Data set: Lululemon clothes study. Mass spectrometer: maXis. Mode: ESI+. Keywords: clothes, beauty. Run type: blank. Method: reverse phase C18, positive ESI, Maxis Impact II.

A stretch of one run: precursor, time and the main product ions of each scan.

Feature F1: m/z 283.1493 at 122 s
# LARGE (30-100%)
283.1514
# MEDIUM (5-30%)
139.0396; 141.0830; 156.1073; 161.0576; 163.0731; 174.0026; 179.0402; 206.1264; 221.1022; 223.0788; 223.1026; 224.0912; 239.0508; 243.0797; 247.1140; 256.0688; 264.1333; 265.0727; 265.1463; 267.1258; 281.1714

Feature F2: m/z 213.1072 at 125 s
# LARGE (30-100%)
139.0419; 167.0670; 192.0398; 197.0898; 213.1069
# MEDIUM (5-30%)
74.9601; 109.0623; 123.0436; 139.0983; 151.0408; 152.1147; 155.0739; 165.0244; 168.0776; 169.0316; 169.0524; 177.0950; 179.0029; 183.0314; 190.9788; 194.9402; 197.0702

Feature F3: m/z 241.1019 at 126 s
# LARGE (30-100%)
241.1039
# MEDIUM (5-30%)
91.0508; 101.0612; 139.1124; 151.0727; 177.0075; 177.0499; 177.1241; 181.0416; 182.0478; 189.0408; 199.0939; 201.0459; 207.0395; 209.0329; 218.0539; 219.0490; 222.0924; 222.9866; 223.0953; 223.1323; 232.1064

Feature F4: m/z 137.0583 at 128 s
# LARGE (30-100%)
137.0594
# MEDIUM (5-30%)
120.9739

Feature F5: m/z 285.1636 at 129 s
# LARGE (30-100%)
113.0595; 222.0630; 285.1649
# MEDIUM (5-30%)
111.1164; 131.0336; 137.0673; 145.0371; 152.0388; 153.0522; 161.0579; 162.0881; 170.0536; 185.0827; 197.9942; 243.0583; 243.1763; 248.1297; 253.0815; 267.1503; 267.2141; 269.1349; 271.0299

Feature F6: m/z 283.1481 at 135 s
# LARGE (30-100%)
283.1519
# MEDIUM (5-30%)
97.0291; 111.0786; 113.0560; 133.0496; 171.0808; 180.0704; 183.1055; 187.1101; 189.1642; 200.0675; 213.0515; 214.0614; 221.0758; 223.0843; 235.0193; 238.9864; 247.1393; 264.0944; 266.0693; 267.1664; 271.1019

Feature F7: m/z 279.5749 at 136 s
# LARGE (30-100%)
185.0778; 208.0351; 219.0166; 237.0323; 259.0631; 268.0702; 277.0753
# MEDIUM (5-30%)
98.9610; 98.9769; 125.0910; 153.0465; 158.9968; 175.0445; 181.0819; 187.0364; 191.0272; 195.0598; 204.0797; 223.0513; 244.0557; 263.9101; 264.1055

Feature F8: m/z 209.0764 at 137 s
# LARGE (30-100%)
194.0555; 209.0774
# MEDIUM (5-30%)
107.0831; 149.0576; 149.0916; 163.0401; 163.0706; 165.0474; 169.1223; 173.0922; 175.0707; 178.0423; 178.0614; 179.0322; 181.1220; 191.0751; 191.1137; 191.1412; 193.0817; 195.0625; 206.0892; 206.9707

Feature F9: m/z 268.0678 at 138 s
# LARGE (30-100%)
114.0150; 158.9944; 167.0641; 177.0314; 183.0676; 183.9957; 185.0792; 187.0309; 194.0597; 196.0958; 197.0283; 204.0246; 216.0617; 225.1119; 225.1777; 229.0371; 233.1300; 241.0007; 250.0718; 251.0858; 252.0724; 268.0718

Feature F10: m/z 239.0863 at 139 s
# LARGE (30-100%)
197.1178; 239.0885
# MEDIUM (5-30%)
105.0710; 110.0607; 138.0949; 153.0840; 160.8277; 160.9844; 163.0782; 175.1129; 181.0711; 181.1194; 191.0752; 192.0647; 192.0978; 193.1758; 195.0987; 203.0700; 205.0385; 205.0813; 221.1555; 227.0673

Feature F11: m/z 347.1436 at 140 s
# LARGE (30-100%)
185.0809; 211.0755; 212.0759; 269.1185; 311.1299
# MEDIUM (5-30%)
161.0932; 165.0681; 183.0813; 185.0563; 189.0547; 195.0783; 210.0969; 215.0240; 215.1116; 225.0883; 235.0773; 253.0875; 259.0862; 265.1216; 275.1065; 281.0815; 293.1164

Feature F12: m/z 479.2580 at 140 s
# LARGE (30-100%)
251.1245
# MEDIUM (5-30%)
97.0291; 107.0894; 197.0798; 205.1157; 209.0763; 216.0502; 233.9794; 241.0783; 252.1274; 261.0903; 265.1476; 267.1154; 281.0937; 281.1349; 288.1231; 327.0646; 341.0665; 344.1629; 397.1620; 399.0494; 431.1330

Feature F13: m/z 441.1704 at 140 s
# LARGE (30-100%)
251.1237; 441.1721
# MEDIUM (5-30%)
146.9210; 181.0525; 183.1002; 215.1257; 229.1097; 237.0600; 237.1581; 240.1331; 241.1413; 244.0714; 258.0871; 263.1086; 291.0342; 299.0969; 303.0707; 313.0989; 319.8478; 337.1243; 359.1070; 409.1333

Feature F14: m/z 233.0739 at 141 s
# LARGE (30-100%)
131.0836; 139.0749; 140.9814; 153.0053; 155.0592; 155.1038; 158.9966; 186.0654; 189.1220; 195.0167; 195.1071; 199.0322; 203.0502; 205.0700; 210.0593; 212.9933; 213.0732; 216.0911; 217.1022; 219.0550; 222.0802; 223.0789

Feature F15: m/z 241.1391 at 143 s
# LARGE (30-100%)
241.1412
# MEDIUM (5-30%)
99.0442; 123.1210; 124.9908; 127.0385; 135.0809; 141.0924; 145.0705; 149.0965; 163.0833; 165.0988; 205.1298; 207.1112; 207.1430; 210.1112; 222.0864; 223.0786; 223.0898; 223.0986; 223.1337; 231.1063; 234.0858

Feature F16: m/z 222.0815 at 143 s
# LARGE (30-100%)
95.0521; 98.9749; 116.9835; 119.0843; 159.9702; 171.1145; 177.0976; 179.1441; 182.0532; 183.0650; 189.1175; 191.0779; 193.0568; 200.9500; 203.1012; 205.0727; 209.0790; 213.0455; 213.0804; 222.0782

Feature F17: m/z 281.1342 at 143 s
# LARGE (30-100%)
265.1279; 281.1360
# MEDIUM (5-30%)
99.0462; 109.0644; 113.0602; 137.0648; 156.0949; 161.1082; 167.1083; 205.1127; 206.0721; 207.0825; 207.1026; 223.0907; 224.0793; 231.1456; 234.1497; 243.0300; 251.1311; 263.0883; 264.1689; 279.1314

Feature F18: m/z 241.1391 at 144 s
# LARGE (30-100%)
241.1394
# MEDIUM (5-30%)
95.0675; 99.0441; 101.0620; 109.0705; 123.0656; 123.0833; 144.1053; 147.0826; 152.0606; 163.1093; 169.0859; 192.0370; 195.1041; 205.0897; 207.1042; 208.0579; 208.1211; 221.0458; 223.1828; 225.1101; 231.0698

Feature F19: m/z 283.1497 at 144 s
# LARGE (30-100%)
283.1516
# MEDIUM (5-30%)
109.1038; 121.0678; 127.1440; 145.0968; 155.0441; 160.9944; 189.0925; 191.1108; 197.1187; 219.1402; 221.1169; 244.0555; 247.1326; 249.0775; 249.1465; 255.0404; 265.0693; 265.1425; 265.2055; 266.1449; 267.1579

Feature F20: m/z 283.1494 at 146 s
# LARGE (30-100%)
283.1512
# MEDIUM (5-30%)
107.0748; 115.0550; 125.0597; 127.0923; 145.1040; 165.1625; 183.1053; 196.1040; 207.1024; 209.0846; 209.1163; 211.0271; 223.1381; 231.1334; 250.1441; 259.0288; 264.0555; 265.1411; 267.1086; 268.1617; 281.1342

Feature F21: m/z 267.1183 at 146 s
# LARGE (30-100%)
209.1171; 249.1425; 267.1182
# MEDIUM (5-30%)
91.0641; 133.0999; 155.0143; 169.0626; 176.1077; 183.1053; 185.1156; 189.0940; 189.1228; 193.1189; 196.0957; 197.1344; 203.0684; 203.2231; 215.0645; 231.0638; 231.1245; 233.0751; 257.1277

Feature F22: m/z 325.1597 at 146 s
# LARGE (30-100%)
140.0440; 325.1641
# MEDIUM (5-30%)
99.0441; 126.1489; 140.0676; 147.0705; 151.0383; 153.0913; 161.1182; 164.0663; 205.0755; 209.0760; 212.1191; 239.0846; 249.0083; 261.0802; 279.1046; 288.1193; 297.1159; 307.1122; 309.2237; 323.1406

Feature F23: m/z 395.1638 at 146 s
# LARGE (30-100%)
209.0771
# MEDIUM (5-30%)
109.1059; 141.0947; 149.0891; 175.0443; 181.0442; 193.0622; 193.0904; 201.0543; 201.1192; 207.0957; 210.0829; 211.0831; 217.0856; 222.0666; 238.0664; 267.1549; 273.1152; 300.1581; 313.1407; 315.1244; 393.1472

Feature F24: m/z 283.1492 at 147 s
# LARGE (30-100%)
283.1502
# MEDIUM (5-30%)
91.0451; 105.0649; 111.0785; 125.1000; 148.1061; 153.1284; 175.1156; 178.1221; 195.0181; 196.0679; 207.0568; 209.1107; 211.0971; 223.1086; 231.1397; 241.0720; 265.1398; 265.1692; 265.2479; 266.1439; 281.1322

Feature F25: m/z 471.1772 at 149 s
# LARGE (30-100%)
471.1819
# MEDIUM (5-30%)
170.0561; 181.0499; 184.0391; 201.0387; 209.0833; 225.0749; 235.0882; 264.7262; 266.1440; 267.1652; 268.0545; 281.1290; 282.9175; 283.1497; 288.1401; 307.0673; 309.1297; 319.1394; 330.1151; 441.1945; 455.3052

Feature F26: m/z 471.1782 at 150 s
# LARGE (30-100%)
145.0826; 177.0739; 204.0560; 209.0878; 234.0927; 265.0697; 267.1185; 267.1567; 277.1124; 278.1111; 279.1317; 280.0774; 281.1328; 283.1540; 292.1087; 301.1116; 324.1359; 384.1456; 393.1082; 400.0763; 426.6746; 469.1840

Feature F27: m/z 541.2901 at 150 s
# LARGE (30-100%)
281.1377; 283.1513; 284.1554
# MEDIUM (5-30%)
181.0517; 233.0915; 257.0579; 265.0729; 265.1420; 267.1000; 267.1525; 281.0937; 282.1369; 295.1164; 297.1246; 299.1475; 319.0802; 323.1466; 326.0677; 333.1286; 423.1647; 462.1594; 498.5011

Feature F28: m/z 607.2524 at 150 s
# LARGE (30-100%)
265.1423; 283.1510; 305.1370; 436.1799; 605.2169
# MEDIUM (5-30%)
175.0788; 183.0759; 187.9691; 199.0659; 201.1252; 209.1512; 256.0913; 259.9491; 267.0826; 295.1532; 335.1672; 337.1229; 347.1266; 520.6626; 593.5513; 596.7383; 605.7034

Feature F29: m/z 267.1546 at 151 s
# LARGE (30-100%)
267.1557
# MEDIUM (5-30%)
85.0679; 99.0403; 105.0690; 123.0415; 123.0804; 127.0745; 141.0913; 155.1038; 167.1083; 169.0498; 175.1103; 186.1170; 187.0773; 187.0963; 189.1285; 195.0320; 205.1184; 225.0941; 231.1185; 234.0614; 249.1456

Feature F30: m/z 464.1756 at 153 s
# LARGE (30-100%)
265.1420
# MEDIUM (5-30%)
115.0390; 153.0742; 153.1345; 165.0501; 177.0182; 223.0640; 247.1302; 251.1228; 266.1452; 267.1632; 281.1401; 283.1507; 291.1190; 323.1506; 339.1089; 363.1159; 363.1486; 363.8738; 370.1190; 379.0920; 400.1519

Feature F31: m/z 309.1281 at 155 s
# LARGE (30-100%)
309.1310
# MEDIUM (5-30%)
215.0969; 243.0705
# SMALL (0-5%)
120.0839; 137.0998; 149.1209; 170.9922; 193.0956; 203.0502; 204.0759; 209.0762; 209.1194; 223.0967; 235.1321; 238.1158; 250.0782; 252.0630; 265.1848; 278.1044; 291.0986; 291.2048; 307.1151

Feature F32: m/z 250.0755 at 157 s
# LARGE (30-100%)
87.0464; 96.0429; 98.0320; 105.0261; 109.0976; 115.0380; 122.1088; 139.0490; 151.0330; 167.1072; 171.0494; 179.0215; 185.0318; 187.0663; 190.0580; 193.0625; 193.0955; 211.0098; 213.1152; 215.0792; 228.0616; 233.1969

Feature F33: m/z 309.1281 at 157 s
# LARGE (30-100%)
309.1302
# MEDIUM (5-30%)
85.0660; 105.0690; 113.0601; 151.0751; 165.0935; 175.1102; 191.0834; 214.1282; 222.1695; 239.0693; 272.1650; 281.1413; 285.0616; 289.1465; 290.2021; 291.1037; 293.1321; 293.2566; 307.1551
# SMALL (0-5%)
116.0891; 183.0514

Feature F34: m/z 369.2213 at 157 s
# LARGE (30-100%)
351.2090; 367.1728; 367.2122; 369.2209
# MEDIUM (5-30%)
153.0520; 177.0260; 183.0649; 184.0605; 196.0372; 220.0936; 230.0660; 247.0889; 248.0948; 250.0812; 309.1714; 327.1219; 328.9325; 329.1095; 330.1364; 334.0740; 341.0735; 341.2795

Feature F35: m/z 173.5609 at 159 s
# LARGE (30-100%)
83.0775; 91.0526; 111.0818; 129.0925; 155.1235; 157.0859; 162.0701
# MEDIUM (5-30%)
76.0433; 97.9926; 101.0600; 113.0898; 120.9824; 123.1408; 130.0482; 135.0068; 138.0972; 153.0519; 156.9594

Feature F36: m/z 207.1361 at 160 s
# LARGE (30-100%)
83.0486; 96.0859; 107.0893; 109.0602; 114.0917; 119.0865; 121.0811; 122.0692; 123.0819; 128.0281; 133.1024; 135.0833; 143.1032; 146.9934; 149.0928; 164.0691; 164.1201; 165.0705; 165.0884; 175.0445; 191.1496; 207.1398

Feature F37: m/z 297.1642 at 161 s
# LARGE (30-100%)
297.1674
# MEDIUM (5-30%)
97.1018; 109.1061; 121.1032; 133.0497; 145.0635; 147.1191; 149.0982; 153.0719; 160.1090; 161.0579; 178.9845; 193.0654; 202.9624; 205.0816; 208.0863; 235.0866; 251.1283; 262.0502; 279.1285; 279.1618; 295.1505

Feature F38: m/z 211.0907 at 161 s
# LARGE (30-100%)
211.0937
# MEDIUM (5-30%)
97.0979; 98.9710; 99.0443; 101.0602; 105.0324; 107.0915; 125.0979; 126.0642; 129.0556; 132.0477; 133.0985; 134.1084; 137.0580; 149.0604; 150.0954; 153.0862; 168.1114; 177.0856; 192.1450; 193.1244; 197.0482

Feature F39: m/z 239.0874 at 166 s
# LARGE (30-100%)
239.0904
# MEDIUM (5-30%)
95.0443; 99.0482; 137.0601; 155.1186; 159.0755; 161.0526; 161.0956; 163.0427; 163.0732; 172.0484; 179.1095; 189.1202; 191.1440; 195.0654; 199.0911; 220.1014; 221.0312; 221.1154; 223.1108; 223.1651; 229.0794

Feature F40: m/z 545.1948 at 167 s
# LARGE (30-100%)
545.1977
# MEDIUM (5-30%)
89.0627; 137.0591; 155.0715; 181.0470; 220.1054; 237.1119; 281.0511; 281.1338; 283.1496; 296.1283; 304.1148; 325.1690; 327.1399; 337.1093; 354.0844; 388.8316; 426.1150; 438.1491; 503.1981; 542.1700; 542.6780

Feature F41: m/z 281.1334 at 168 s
# LARGE (30-100%)
281.1349
# MEDIUM (5-30%)
110.0586; 115.0658; 119.0886; 121.0263; 123.0414; 139.0345; 143.0865; 147.1213; 153.0717; 170.0819; 183.1020; 199.1091; 207.1198; 220.1054; 227.1483; 243.0921; 248.1325; 251.0774; 255.0946; 265.1397; 279.1148

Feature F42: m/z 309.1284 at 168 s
# LARGE (30-100%)
309.1304
# MEDIUM (5-30%)
95.0870; 97.0565; 115.0765; 153.0397; 159.0823; 170.0923; 181.0504; 189.1394; 202.0100; 221.0963; 234.1162; 265.1473; 266.0773; 275.2126; 276.1616; 278.0578; 290.1377; 291.1664; 299.0908; 300.1031; 307.1526

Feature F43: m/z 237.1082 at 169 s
# LARGE (30-100%)
113.0591; 227.1093
# MEDIUM (5-30%)
109.0477; 114.0639; 123.0348; 123.1165; 129.0509; 129.0893; 149.0479; 151.0090; 163.0731; 173.1289; 174.0499; 175.0749; 177.0680; 186.0708; 189.0915; 194.0736; 219.1110; 220.1025; 220.1232; 237.1074

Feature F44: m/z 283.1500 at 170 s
# LARGE (30-100%)
123.0414; 265.1441; 283.1530
# MEDIUM (5-30%)
99.0433; 120.0904; 121.1030; 138.1019; 140.0323; 149.0954; 151.0751; 155.1012; 157.0967; 159.0873; 167.1031; 191.1082; 206.0692; 207.1006; 231.0911; 247.1344; 253.1327; 267.1714; 281.1680

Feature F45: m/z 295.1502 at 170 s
# LARGE (30-100%)
205.1155; 209.1164; 211.0744; 223.0728; 223.1115; 237.0927; 261.1193; 279.1376; 295.1512
# MEDIUM (5-30%)
123.0370; 127.0722; 137.0578; 151.0849; 153.0594; 167.0986; 194.0681; 216.1075; 217.0933; 225.0896; 235.1351; 265.0725; 268.0738

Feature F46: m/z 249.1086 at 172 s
# LARGE (30-100%)
107.0524; 117.0828; 125.0489; 141.0690; 151.0387; 157.0670; 159.0799; 163.0759; 165.0912; 170.0718; 188.9672; 189.1272; 190.0583; 191.0672; 193.1235; 199.0773; 203.0646; 205.0531; 205.0731; 233.0817; 233.1334; 247.1332

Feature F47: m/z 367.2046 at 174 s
# LARGE (30-100%)
367.2080
# MEDIUM (5-30%)
105.0711; 109.0623; 121.0636; 122.1067; 137.0369; 167.0749; 188.1138; 201.1280; 223.0284; 236.1359; 237.1090; 269.0400; 281.1315; 282.0873; 286.1018; 305.1578; 349.1610; 349.1974; 351.2106; 354.1427; 365.1730

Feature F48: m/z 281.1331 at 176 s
# LARGE (30-100%)
113.0557; 125.0919; 139.0675; 151.1091; 170.0997; 194.0927; 195.0316; 195.0677; 201.0060; 203.1093; 226.0926; 231.0513; 237.0900; 245.0823; 245.1224; 251.1337; 255.0782; 263.0238; 263.1692; 265.1414; 268.0929; 272.9997

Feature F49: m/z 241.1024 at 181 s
# LARGE (30-100%)
241.1052
# MEDIUM (5-30%)
95.0512; 99.0466; 101.0583; 109.0663; 113.0561; 119.0889; 134.0739; 141.0914; 151.1073; 160.0562; 163.1076; 177.1324; 183.1030; 191.0398; 191.1389; 207.0141; 207.1428; 211.0768; 223.1319; 223.1685; 233.0727

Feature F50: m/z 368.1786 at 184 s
# LARGE (30-100%)
218.1284; 236.1391
# MEDIUM (5-30%)
109.0645; 133.0972; 136.0503; 141.0932; 153.1015; 176.1186; 177.0051; 191.1419; 209.1552; 213.0749; 217.1259; 219.1239; 237.1361; 237.2012; 248.0795; 256.1520; 349.2007; 351.2200; 366.1541; 368.1790

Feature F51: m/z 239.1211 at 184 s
# LARGE (30-100%)
97.0653; 99.0523; 119.1105; 121.0659; 139.1102; 151.1071; 169.0837; 175.0815; 184.0878; 193.0432; 197.1152; 208.0669; 212.0731; 220.0968; 221.0907; 221.1114; 222.0986; 223.0910

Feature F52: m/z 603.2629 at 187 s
# LARGE (30-100%)
415.1641
# MEDIUM (5-30%)
227.0588; 245.0691; 263.0817; 307.1464; 416.1645; 433.1755
# SMALL (0-5%)
205.0897; 209.0477; 246.0705; 264.0817; 265.1441; 305.1360; 323.1443; 417.1680; 419.1564

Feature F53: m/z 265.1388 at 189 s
# LARGE (30-100%)
265.1408
# MEDIUM (5-30%)
209.1133
# SMALL (0-5%)
101.0639; 109.0684; 111.0447; 117.0760; 125.0605; 149.0972; 151.0431; 161.1004; 169.0522; 180.0754; 190.0633; 193.0759; 205.0850; 207.1371; 209.1463; 216.0644; 223.1097; 231.1384; 248.1385; 249.1474

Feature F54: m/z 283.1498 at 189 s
# LARGE (30-100%)
183.1026; 283.1526
# MEDIUM (5-30%)
84.0532; 111.0447; 117.0200; 141.0921; 145.0895; 162.0674; 177.0550; 182.0745; 188.1190; 189.1172; 193.1091; 195.0790; 211.0472; 236.0855; 240.0647; 251.1181; 264.0683; 265.1382; 265.1924; 281.0956

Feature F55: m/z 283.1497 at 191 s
# LARGE (30-100%)
283.1516
# MEDIUM (5-30%)
97.0681; 145.1014; 149.1035; 153.9844; 173.0930; 179.1038; 187.9768; 198.9811; 201.1359; 208.0892; 225.0488; 225.0947; 236.1740; 247.1270; 255.1181; 270.0987; 271.0945; 276.1478; 281.1368; 281.1675; 281.2142

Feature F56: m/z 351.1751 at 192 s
# LARGE (30-100%)
351.1781
# MEDIUM (5-30%)
95.0597; 99.0441; 101.0600; 109.0642; 109.0913; 129.0869; 183.0861; 184.1036; 193.0815; 201.0797; 207.0983; 219.0753; 222.0951; 236.1406; 265.0790; 305.1747; 318.1577; 319.0997; 333.1666; 335.0755; 340.6614

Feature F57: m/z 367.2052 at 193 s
# LARGE (30-100%)
365.1931; 367.2089
# MEDIUM (5-30%)
121.0634; 125.0642; 167.0669; 168.0775; 177.1187; 199.0905; 211.0961; 213.1471; 233.1522; 238.0325; 249.1465; 267.0908; 267.1191; 279.1179; 279.1658; 333.1026; 349.1991; 351.2078; 365.1217; 365.1537

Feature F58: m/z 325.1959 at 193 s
# LARGE (30-100%)
325.1980
# MEDIUM (5-30%)
95.0403; 112.9881; 113.0599; 115.0571; 125.0575; 151.0750; 167.0695; 185.1156; 194.0941; 199.0881; 223.0518; 233.0872; 246.9135; 258.0834; 266.1630; 281.1678; 299.1306; 306.0625; 307.1488; 323.1490; 323.1837

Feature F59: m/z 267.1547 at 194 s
# LARGE (30-100%)
267.1575
# MEDIUM (5-30%)
99.0434; 107.0493; 112.0881; 131.0539; 159.0898; 168.1008; 173.0214; 177.0003; 177.0949; 191.1093; 199.0291; 209.1019; 223.1485; 229.0540; 231.1425; 247.0646; 249.1488; 250.9353; 258.0817; 258.2115; 265.0665

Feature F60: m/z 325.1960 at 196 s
# LARGE (30-100%)
325.2008
# MEDIUM (5-30%)
105.0242; 115.0872; 125.0956; 131.0508; 133.0645; 137.0641; 149.1331; 155.0983; 160.9929; 162.0652; 172.0695; 181.0278; 181.0494; 215.0269; 220.9840; 228.0829; 230.0700; 295.1337; 301.0737; 307.1819; 323.1789
